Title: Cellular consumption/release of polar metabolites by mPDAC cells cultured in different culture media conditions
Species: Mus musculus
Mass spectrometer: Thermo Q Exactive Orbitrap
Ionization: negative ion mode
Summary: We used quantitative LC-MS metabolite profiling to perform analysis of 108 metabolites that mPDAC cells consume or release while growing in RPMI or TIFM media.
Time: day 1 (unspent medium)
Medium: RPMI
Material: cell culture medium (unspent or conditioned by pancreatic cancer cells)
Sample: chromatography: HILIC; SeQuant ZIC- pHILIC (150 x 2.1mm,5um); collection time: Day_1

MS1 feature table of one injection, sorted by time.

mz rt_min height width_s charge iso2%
150.080 11.96 1.9e4 13 - -
116.960 11.96 1.9e4 31 - -
444.904 11.96 1.8e4 46 - -
170.998 11.98 2.0e5 79 - -
156.983 11.98 1.2e5 11 - -
80.917 11.98 4.8e4 22 - -
325.187 11.98 3.7e4 57 - -
297.155 11.98 2.1e4 28 - -
425.084 12.00 4.7e4 11 - -
229.954 12.00 2.8e4 13 - -
115.921 12.00 2.2e4 29 - -
439.011 12.00 2.1e4 8 - -
264.910 12.02 2.1e4 48 - -
196.930 12.04 3.1e4 70 - -
277.966 12.08 3.4e4 67 - -
236.931 12.08 2.8e4 50 - -
285.124 12.08 2.0e4 7 - -
113.036 12.08 1.9e4 18 - -
137.941 12.10 6.4e4 28 - -
184.063 12.10 3.7e4 63 - -
538.113 12.10 2.8e4 13 - -
132.869 12.10 2.6e4 69 - -
143.072 12.10 2.0e4 176 - -
187.063 12.10 1.8e4 34 - -
233.976 12.10 1.8e4 19 - -
276.104 12.12 1.2e5 16 - -
219.564 12.12 8.4e4 15 2 -
614.103 12.12 3.1e4 15 - -
638.177 12.12 2.8e4 19 - -
122.010 12.12 2.6e4 12 - -
115.975 12.12 1.9e4 11 - -
286.108 12.12 1.9e4 11 - -
238.110 12.12 1.8e4 6 - -
158.953 12.12 1.8e4 16 - -
350.097 12.14 7.2e4 13 - -
158.945 12.14 7.0e4 64 - -
94.994 12.14 4.1e4 13 - -
116.036 12.14 3.6e4 42 - -
692.083 12.14 3.1e4 15 1 -
236.923 12.14 2.1e4 15 - -
209.032 12.14 1.8e4 31 - -
438.849 12.14 1.8e4 22 - -
118.999 12.16 2.3e4 33 - -
264.122 12.16 2.1e4 13 - -
134.866 12.16 2.0e4 52 - -
214.941 12.16 2.0e4 45 - -
149.010 12.18 8.1e4 12 - -
254.942 12.18 2.3e4 33 - -
123.990 12.18 2.2e4 28 - -
662.406 12.18 1.9e4 30 - -
222.917 12.18 1.7e4 16 - -
221.033 12.20 1.3e5 27 - -
115.004 12.20 4.1e4 7 - -
485.137 12.20 3.5e4 39 - -
499.153 12.20 3.0e4 38 - -
71.014 12.20 1.8e4 13 - -
162.957 12.20 1.7e4 24 - -
231.943 12.23 5.4e4 12 - -
166.959 12.23 5.3e4 58 - -
172.971 12.23 3.0e4 16 - -
127.012 12.23 2.6e4 53 - -
84.012 12.23 2.4e4 21 - -
396.868 12.23 2.2e4 51 - -
138.021 12.23 2.1e4 47 - -
467.144 12.23 1.8e4 29 - -
94.994 12.25 5.5e4 8 - -
224.918 12.25 4.8e4 56 - -
288.911 12.25 3.5e4 29 - -
137.988 12.25 2.6e4 90 - -
242.105 12.25 2.2e4 48 - -
150.080 12.25 1.9e4 12 - -
474.846 12.27 4.2e4 35 - -
257.926 12.27 2.5e4 42 - -
167.014 12.27 2.3e4 33 - -
227.131 12.27 2.2e4 59 - -
411.093 12.29 1.3e5 45 1 -
298.120 12.29 1.0e5 16 - -
96.961 12.29 8.1e4 38 - -
209.936 12.29 4.8e4 32 - -
253.078 12.29 3.0e4 28 - -
172.951 12.29 2.5e4 18 - -
211.933 12.29 2.3e4 30 - -
179.036 12.29 2.2e4 32 - -
237.952 12.29 1.9e4 27 - -
212.061 12.31 1.6e5 17 - -
307.153 12.31 7.7e4 27 - -
155.948 12.31 3.1e4 34 - -
255.883 12.31 2.7e4 58 - -
415.879 12.31 2.0e4 40 - -
662.389 12.31 1.8e4 6 - -
142.052 12.33 1.8e4 87 - -
284.093 12.33 1.8e4 11 - -
94.985 12.35 5.6e4 6 - -
312.902 12.35 5.4e4 21 - -
337.901 12.35 2.9e4 41 - -
489.070 12.35 2.7e4 40 - -
201.967 12.37 3.7e4 13 - -
94.971 12.37 2.1e4 19 - -
492.856 12.37 2.0e4 33 - -
96.978 12.39 2.1e5 23 - -
